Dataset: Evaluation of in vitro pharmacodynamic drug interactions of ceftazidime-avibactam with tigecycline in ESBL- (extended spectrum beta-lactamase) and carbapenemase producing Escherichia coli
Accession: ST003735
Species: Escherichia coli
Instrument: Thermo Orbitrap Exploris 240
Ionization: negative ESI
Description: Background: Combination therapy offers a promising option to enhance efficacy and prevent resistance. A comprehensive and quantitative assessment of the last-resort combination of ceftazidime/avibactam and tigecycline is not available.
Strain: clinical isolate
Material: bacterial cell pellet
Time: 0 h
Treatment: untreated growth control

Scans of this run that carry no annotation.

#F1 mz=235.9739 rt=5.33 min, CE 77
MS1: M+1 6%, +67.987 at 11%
strong (>30%): 59.0140
medium (5-30%): 103.0610 171.1190

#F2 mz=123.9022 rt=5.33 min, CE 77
strong (>30%): 123.9022
medium (5-30%): 95.3945 111.5468 111.7072

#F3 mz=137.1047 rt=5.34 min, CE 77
strong (>30%): 137.1047
weak (<5%): 46.0016 90.0958

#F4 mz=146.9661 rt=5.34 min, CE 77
strong (>30%): 61.9885
weak (<5%): 45.9935

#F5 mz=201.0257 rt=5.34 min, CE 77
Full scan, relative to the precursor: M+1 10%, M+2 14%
strong (>30%): 59.0139
medium (5-30%): 157.0356 201.0267
weak (<5%): 61.9885

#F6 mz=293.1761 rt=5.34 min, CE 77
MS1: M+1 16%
strong (>30%): 220.1471 221.1547 236.1057
medium (5-30%): 96.9611 188.2043 192.1161
weak (<5%): 71.0140 251.8862

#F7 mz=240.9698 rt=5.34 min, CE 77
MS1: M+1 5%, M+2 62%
strong (>30%): 59.0139
medium (5-30%): 61.9886 157.1982

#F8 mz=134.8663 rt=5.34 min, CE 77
strong (>30%): 134.8656
weak (<5%): 45.2680 57.4643 61.2288

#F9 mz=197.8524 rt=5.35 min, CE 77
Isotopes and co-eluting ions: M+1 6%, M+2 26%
strong (>30%): 61.9885
weak (<5%): 45.9937 130.0875 197.8522

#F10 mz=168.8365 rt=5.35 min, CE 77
strong (>30%): 168.8365
medium (5-30%): 46.5889 66.0647 78.0561 82.8319

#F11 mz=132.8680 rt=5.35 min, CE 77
strong (>30%): 132.8681
weak (<5%): 45.6588 47.8677 54.6373 78.0645

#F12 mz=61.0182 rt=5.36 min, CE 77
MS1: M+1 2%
strong (>30%): 61.0181

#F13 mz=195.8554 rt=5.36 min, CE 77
strong (>30%): 61.9885
weak (<5%): 45.9935 64.0287 132.1544 195.8556

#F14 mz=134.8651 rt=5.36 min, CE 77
strong (>30%): 134.8655
weak (<5%): 70.0827 109.9623

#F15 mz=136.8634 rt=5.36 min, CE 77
strong (>30%): 136.8630
medium (5-30%): 46.0017 88.0798 90.0958

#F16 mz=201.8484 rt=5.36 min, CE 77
strong (>30%): 59.0139 61.9884
medium (5-30%): 50.5285 60.0174 67.2666 150.4853 154.2774

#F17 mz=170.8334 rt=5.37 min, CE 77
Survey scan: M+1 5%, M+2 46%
strong (>30%): 170.8335
medium (5-30%): 57.6573 87.6736 122.8193 159.2885

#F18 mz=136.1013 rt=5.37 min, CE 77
strong (>30%): 136.1010
medium (5-30%): 63.6862 113.2755

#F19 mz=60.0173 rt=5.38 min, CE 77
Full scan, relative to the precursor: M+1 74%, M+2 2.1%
strong (>30%): 60.0173

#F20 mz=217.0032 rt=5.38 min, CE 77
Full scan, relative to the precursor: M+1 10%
strong (>30%): 59.0139
medium (5-30%): 174.9931 217.0033
weak (<5%): 69.0945 77.8744

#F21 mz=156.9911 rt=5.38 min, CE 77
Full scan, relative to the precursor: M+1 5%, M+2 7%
strong (>30%): 59.0139
medium (5-30%): 65.5605 75.7453 92.5718 95.4826 104.1798 112.9233

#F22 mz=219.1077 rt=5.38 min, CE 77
strong (>30%): 137.1047
medium (5-30%): 59.0138 60.0269 60.9774 159.0336

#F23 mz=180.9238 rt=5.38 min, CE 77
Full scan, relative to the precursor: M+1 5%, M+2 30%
strong (>30%): 83.0253
medium (5-30%): 46.9714 112.9231 161.9916 180.9249

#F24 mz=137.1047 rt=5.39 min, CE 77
strong (>30%): 137.1047
weak (<5%): 88.0799 90.0961

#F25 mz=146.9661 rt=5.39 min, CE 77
strong (>30%): 61.9885
weak (<5%): 45.9935

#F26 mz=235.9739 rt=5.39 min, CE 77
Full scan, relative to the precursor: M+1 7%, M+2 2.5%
strong (>30%): 59.0140
medium (5-30%): 54.0149 131.8974 226.2721

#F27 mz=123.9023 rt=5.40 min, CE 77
strong (>30%): 123.9023
medium (5-30%): 52.1287
weak (<5%): 64.5508

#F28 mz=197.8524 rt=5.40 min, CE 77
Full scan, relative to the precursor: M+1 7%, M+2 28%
strong (>30%): 61.9885
weak (<5%): 45.9936 96.9603

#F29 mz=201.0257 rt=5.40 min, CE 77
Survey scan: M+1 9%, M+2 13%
strong (>30%): 59.0139
medium (5-30%): 61.9886 157.0358 201.0263

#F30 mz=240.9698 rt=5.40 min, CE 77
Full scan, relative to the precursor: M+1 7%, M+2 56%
strong (>30%): 59.0139
medium (5-30%): 136.0792 150.9349
